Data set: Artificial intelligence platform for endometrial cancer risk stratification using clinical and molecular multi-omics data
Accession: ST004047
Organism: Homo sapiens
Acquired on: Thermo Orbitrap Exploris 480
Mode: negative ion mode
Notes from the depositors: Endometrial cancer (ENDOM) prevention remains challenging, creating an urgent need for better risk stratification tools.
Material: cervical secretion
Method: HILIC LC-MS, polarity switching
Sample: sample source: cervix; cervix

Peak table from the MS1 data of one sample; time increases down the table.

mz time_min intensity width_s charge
290.020 5.91 7.7e5 5 -
236.953 5.91 5.0e5 30 -
217.974 5.91 2.8e5 4 -
272.884 5.91 2.3e5 15 -
196.904 5.91 1.4e5 17 -
122.000 5.91 1.2e5 4 -
165.006 5.92 1.2e6 5 1
327.976 5.92 3.2e5 5 -
152.002 5.92 2.7e5 5 -
225.100 5.92 1.9e5 5 -
216.099 5.92 1.9e5 5 -
299.977 5.92 1.6e5 3 -
232.094 5.93 4.1e5 6 -
145.062 5.93 3.0e5 8 -
195.992 5.93 2.2e5 5 -
429.175 5.93 2.1e5 4 -
327.087 5.93 1.7e5 5 -
543.167 5.93 1.5e5 16 -
185.093 5.93 1.4e5 7 -
278.088 5.93 1.3e5 5 -
203.093 5.93 1.2e5 6 -
233.948 5.95 1.9e5 3 -
257.036 5.95 1.4e5 6 -
262.955 5.95 1.1e5 6 -
75.009 5.96 1.2e6 14 -
566.192 5.96 7.7e5 20 1
255.110 5.96 5.5e5 6 1
87.009 5.96 4.5e5 17 -
211.084 5.96 1.9e5 6 -
585.120 5.96 1.3e5 16 -
570.187 5.96 1.1e5 5 -
278.929 5.97 3.5e5 29 -
654.863 5.97 1.5e5 7 -
556.887 5.97 1.4e5 3 -
213.017 5.98 1.0e6 10 1
539.173 5.98 5.1e5 22 1
175.073 5.98 4.3e5 6 -
227.104 5.98 1.4e5 9 -
490.915 5.98 1.3e5 23 -
184.098 5.98 1.1e5 7 -
